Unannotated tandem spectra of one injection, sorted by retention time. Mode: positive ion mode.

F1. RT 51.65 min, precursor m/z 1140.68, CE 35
1123.63 -> 9;
1122.66 -> 23;
1121.71 -> 39;
1111.56 -> 4;
1084.67 -> 5;
1083.62 -> 22;
1082.70 -> 52;
1081.69 -> 100;
1053.56 -> 3;
1010.65 -> 5

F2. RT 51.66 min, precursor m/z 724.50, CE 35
707.39 -> 21;
596.62 -> 3;
595.49 -> 100;
366.22 -> 1;
317.39 -> 3;
243.14 -> 1

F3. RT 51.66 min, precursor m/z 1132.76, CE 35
1102.45 -> 6;
1101.44 -> 100;
1083.58 -> 2;
1044.40 -> 1;
1043.45 -> 5;
811.01 -> 1;
665.37 -> 3

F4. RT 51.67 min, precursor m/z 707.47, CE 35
689.48 -> 1;
596.54 -> 26;
595.47 -> 100;
559.67 -> 1;
521.52 -> 1;
463.42 -> 1;
393.48 -> 1;
335.36 -> 1;
317.36 -> 4

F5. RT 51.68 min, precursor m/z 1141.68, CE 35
1124.85 -> 4;
1123.70 -> 10;
1122.66 -> 20;
1121.65 -> 35;
1084.68 -> 7;
1083.66 -> 22;
1082.70 -> 56;
1081.68 -> 100;
1053.64 -> 4;
1010.60 -> 4

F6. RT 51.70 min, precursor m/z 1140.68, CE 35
1123.71 -> 9;
1122.70 -> 22;
1121.70 -> 34;
1084.76 -> 5;
1083.66 -> 21;
1082.63 -> 52;
1081.62 -> 100;
1053.69 -> 3;
1011.64 -> 3;
1010.62 -> 5

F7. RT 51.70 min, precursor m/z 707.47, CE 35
688.76 -> 2;
613.68 -> 1;
596.51 -> 28;
595.49 -> 100;
577.65 -> 2;
560.71 -> 1;
369.52 -> 2;
337.51 -> 1;
335.11 -> 2;
317.34 -> 3

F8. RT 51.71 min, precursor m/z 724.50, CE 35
707.44 -> 27;
706.82 -> 3;
687.44 -> 1;
596.76 -> 6;
595.48 -> 100;
521.66 -> 1;
513.36 -> 1;
317.42 -> 2;
243.45 -> 1

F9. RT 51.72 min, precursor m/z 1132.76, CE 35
1102.50 -> 7;
1101.49 -> 100;
1083.67 -> 2;
1043.52 -> 4;
892.29 -> 1;
665.32 -> 3;
607.64 -> 1

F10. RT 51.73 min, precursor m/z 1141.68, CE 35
1124.73 -> 3;
1123.66 -> 11;
1122.65 -> 22;
1121.67 -> 39;
1084.69 -> 7;
1083.71 -> 25;
1082.63 -> 58;
1081.66 -> 100;
1053.58 -> 3;
1010.47 -> 4

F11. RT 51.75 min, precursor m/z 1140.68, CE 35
1123.68 -> 10;
1122.67 -> 25;
1121.64 -> 42;
1111.69 -> 4;
1084.67 -> 6;
1083.61 -> 18;
1082.67 -> 58;
1081.66 -> 100;
1053.54 -> 3;
1010.65 -> 7

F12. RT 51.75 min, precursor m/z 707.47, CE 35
689.35 -> 1;
675.62 -> 1;
613.70 -> 1;
596.54 -> 20;
595.52 -> 100;
577.67 -> 2;
553.48 -> 1;
539.49 -> 1;
393.39 -> 1;
317.36 -> 3

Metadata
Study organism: Solanum melongena
Instrument: LTQ-FT (Thermo Fisher Scientific)
This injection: organism: Solanum melongena; tissue: flesh of fruit; cultivar: Senryounigou
Project: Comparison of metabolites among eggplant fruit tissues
